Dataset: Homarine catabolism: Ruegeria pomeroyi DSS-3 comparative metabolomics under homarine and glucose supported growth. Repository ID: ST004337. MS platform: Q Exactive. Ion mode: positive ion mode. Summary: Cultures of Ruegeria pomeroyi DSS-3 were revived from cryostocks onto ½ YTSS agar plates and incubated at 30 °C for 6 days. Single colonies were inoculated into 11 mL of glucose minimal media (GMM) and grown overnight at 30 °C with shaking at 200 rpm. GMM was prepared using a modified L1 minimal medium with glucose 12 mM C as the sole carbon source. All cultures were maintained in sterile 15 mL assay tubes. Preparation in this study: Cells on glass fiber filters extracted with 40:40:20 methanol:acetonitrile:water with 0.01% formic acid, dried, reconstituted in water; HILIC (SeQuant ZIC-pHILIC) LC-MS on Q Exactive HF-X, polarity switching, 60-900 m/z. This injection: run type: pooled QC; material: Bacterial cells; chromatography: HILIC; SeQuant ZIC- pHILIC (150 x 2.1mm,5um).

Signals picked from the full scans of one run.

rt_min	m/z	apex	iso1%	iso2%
6.82	175.0018	1.6e4	-	-
6.89	130.0613	2.2e4	-	-
6.89	350.3267	1.7e4	-	-
6.90	139.0504	4.0e4	-	-
6.94	172.1334	1.6e4	-	-
6.95	133.0634	2.3e4	-	-
7.00	213.0940	1.6e4	-	-
7.03	161.0922	1.2e5	-	-
7.03	147.0806	2.9e4	-	-
7.03	183.0741	1.7e4	-	-
7.03	170.1289	1.6e4	-	-
7.05	120.0780	2.9e4	-	-
7.06	137.0821	7.9e4	-	-
7.06	156.0770	4.4e4	-	-
7.06	65.0268	1.8e4	-	-
7.08	148.0971	8.1e4	-	-
7.08	198.1253	7.8e4	-	-
7.08	119.0717	3.9e4	-	-
7.08	133.0636	1.9e4	-	-
7.09	148.0346	2.7e4	-	-
7.09	174.1126	2.0e4	-	-
7.11	216.0667	2.4e4	-	-
7.11	211.1079	1.8e4	-	-
7.11	538.1636	1.8e4	-	-
7.13	225.2075	1.3e5	19	-
7.13	300.9769	1.8e4	-	-
7.13	106.0753	1.7e4	-	-
7.13	155.0540	1.6e4	-	-
7.14	148.0394	1.7e4	-	-
7.14	169.1337	1.6e4	-	-
7.16	102.0666	1.3e5	-	-
7.16	110.0717	1.3e5	-	-
7.16	140.0820	1.2e5	-	-
7.16	84.0563	9.9e4	-	-
7.16	126.0665	9.0e4	-	-
7.16	117.0662	8.7e4	-	-
7.16	114.0666	8.1e4	-	-
7.16	128.0821	7.5e4	-	-
7.16	141.0771	7.4e4	-	-
7.16	152.1010	7.2e4	-	-
7.16	100.0511	6.9e4	-	-
7.16	88.0512	6.3e4	-	-
7.16	169.1086	5.4e4	-	-
7.16	151.0977	5.3e4	-	-
7.16	115.0870	4.6e4	-	-
7.16	154.0976	4.5e4	-	-
7.16	131.0818	4.3e4	-	-
7.16	142.0614	4.2e4	-	-
7.16	125.0381	4.1e4	-	-
7.16	156.0770	4.0e4	-	-
7.16	85.0403	3.3e4	-	-
7.16	132.0770	3.1e4	-	-
7.16	142.0977	2.9e4	-	-
7.16	127.0617	2.8e4	-	-
7.16	195.0881	2.8e4	-	-
7.16	126.1029	2.6e4	-	-
7.16	118.0618	2.4e4	-	-
7.16	142.0864	2.2e4	-	-
7.16	139.0867	2.1e4	-	-
7.16	155.0817	2.0e4	-	-
7.16	172.1095	1.9e4	-	-
7.16	111.0809	1.9e4	-	-
7.16	222.1490	1.7e4	-	-
7.16	610.1841	1.7e4	-	-
7.16	180.0960	1.6e4	-	-
7.16	189.1235	1.6e4	-	-
7.17	172.0969	3.6e4	-	-
7.17	166.0832	2.5e4	-	-
7.17	247.1654	2.1e4	-	-
7.17	168.0657	1.7e4	-	-
7.17	146.0813	1.6e4	-	-
7.19	193.0949	4.7e4	-	-
7.19	124.0437	1.8e4	-	-
7.20	102.0344	2.1e4	-	-
7.20	120.0908	1.6e4	-	-
7.22	118.0520	3.9e4	-	-
7.22	144.1021	2.8e4	-	-
7.22	139.0948	1.6e4	-	-
7.23	139.0503	4.5e4	-	-
7.23	78.9564	4.4e4	-	-
7.25	124.0414	3.9e4	-	-
7.25	142.1170	2.5e4	-	-
7.25	110.0605	2.3e4	-	-
7.25	206.0403	1.8e4	-	-
7.25	98.0970	1.7e4	-	-
7.25	130.9668	1.7e4	-	-
7.27	62.9826	9.5e4	-	-
7.27	329.2799	3.8e4	-	-
7.27	142.1228	2.8e4	-	-
7.27	101.1078	1.8e4	-	-
7.27	167.1069	1.8e4	-	-
7.27	274.0571	1.8e4	-	-
7.28	152.0707	3.6e4	-	-
7.28	251.2232	2.1e4	-	-
7.28	137.0962	2.0e4	-	-
7.28	175.1483	1.7e4	-	-
7.28	182.1177	1.7e4	-	-
7.30	86.1299	8.8e4	-	-
7.30	130.0501	5.0e4	-	-
7.30	84.0451	3.6e4	-	-
7.30	227.2774	2.3e4	-	-
7.30	262.1246	2.1e4	-	-
7.30	145.0496	2.1e4	-	-
7.30	150.0915	1.7e4	-	-
7.30	120.0658	1.7e4	-	-
7.30	296.0518	1.6e4	-	-
7.31	144.9276	8.4e4	-	-
7.31	123.0808	3.4e4	-	-
7.31	153.0740	2.3e4	-	-
7.31	84.9301	2.3e4	-	-
7.31	85.3362	2.2e4	-	-
7.31	371.3269	1.7e4	-	-
7.31	474.8937	1.6e4	-	-
7.33	198.1287	3.5e4	-	-
7.33	270.1484	2.7e4	-	-
7.33	85.1181	2.4e4	-	-
7.33	286.2490	2.1e4	-	-
7.33	103.9561	2.1e4	-	-
7.34	275.1038	2.8e4	-	-
7.34	164.1364	2.8e4	-	-
7.34	356.8806	2.4e4	-	-
7.34	367.0942	2.4e4	-	-
7.36	60.0582	1.4e5	-	-
7.36	126.1590	5.6e4	-	-
7.36	116.0454	3.4e4	-	-
7.36	227.2746	2.7e4	-	-
7.37	232.0925	3.2e4	-	-
7.37	148.0394	2.4e4	-	-
7.37	143.1855	2.3e4	-	-
7.37	311.2331	2.3e4	-	-
7.37	224.1645	2.0e4	-	-
7.37	168.9461	1.8e4	-	-
7.39	155.0044	6.2e4	-	-
7.39	94.5464	1.9e4	-	-
7.39	182.0483	1.7e4	-	-
7.41	145.0974	1.3e5	-	-
7.41	103.0871	1.3e5	-	-
7.41	125.0825	1.2e5	-	-
7.41	122.0716	1.1e5	-	-
7.41	129.0662	1.1e5	-	-
7.41	130.0614	1.0e5	-	-
7.41	103.0508	1.0e5	-	-
7.41	127.0868	9.0e4	-	-
7.41	100.0398	8.9e4	-	-
7.41	143.0817	8.7e4	-	-
7.41	89.0352	8.6e4	-	-
7.41	126.1029	8.3e4	-	-
7.41	175.1016	8.2e4	-	-
7.41	125.0712	7.8e4	-	-
7.41	127.0618	6.9e4	-	-
7.41	100.0874	6.8e4	-	-
7.41	69.0455	6.0e4	-	-
7.41	85.0516	5.7e4	-	-
7.41	149.0824	5.4e4	-	-
7.41	115.0507	5.4e4	-	-
7.41	113.0461	4.9e4	-	-
7.41	159.0765	4.8e4	-	-
7.41	99.0922	4.3e4	-	-
7.41	129.1025	4.3e4	-	-
7.41	111.0670	4.1e4	-	-
7.41	150.1027	4.0e4	-	-
7.41	99.0384	3.8e4	-	-
7.41	87.0925	3.8e4	-	-
7.41	206.1029	3.8e4	-	-
7.41	96.0562	3.7e4	-	-
7.41	157.0972	3.6e4	-	-
7.41	76.0764	3.5e4	-	-
7.41	72.0452	3.0e4	-	-
7.41	108.0572	2.9e4	-	-
7.41	235.0939	2.7e4	-	-
7.41	170.1289	2.1e4	-	-
7.41	454.3831	2.0e4	-	-
7.41	146.0812	1.9e4	-	-
7.41	183.1011	1.8e4	-	-
7.42	176.1396	6.2e4	-	-
7.42	99.0253	3.5e4	-	-
7.42	151.0867	2.3e4	-	-
7.42	192.0618	1.9e4	-	-
7.44	180.0571	5.5e4	-	-
7.44	162.0089	5.5e4	-	-
7.44	228.0918	2.0e4	-	-
7.44	137.9841	1.9e4	-	-
7.44	97.0846	1.9e4	-	-
7.45	158.0752	4.3e4	-	-
7.45	119.9917	3.2e4	-	-
7.45	299.9430	2.5e4	-	-
7.45	204.1235	2.1e4	-	-
7.47	161.0125	3.3e4	-	-
7.48	65.0268	2.1e4	-	-
7.50	120.9726	1.8e4	-	-
7.50	306.1816	1.7e4	-	-
7.52	277.0955	3.1e4	-	-
7.52	120.0810	2.2e4	-	-
7.52	186.9442	2.0e4	-	-
7.52	278.9951	2.0e4	-	-
7.52	179.1261	1.7e4	-	-
7.52	138.0551	1.6e4	-	-
7.53	172.1163	1.3e5	-	-
7.53	105.0452	5.9e4	-	-
7.53	216.0667	3.2e4	-	-
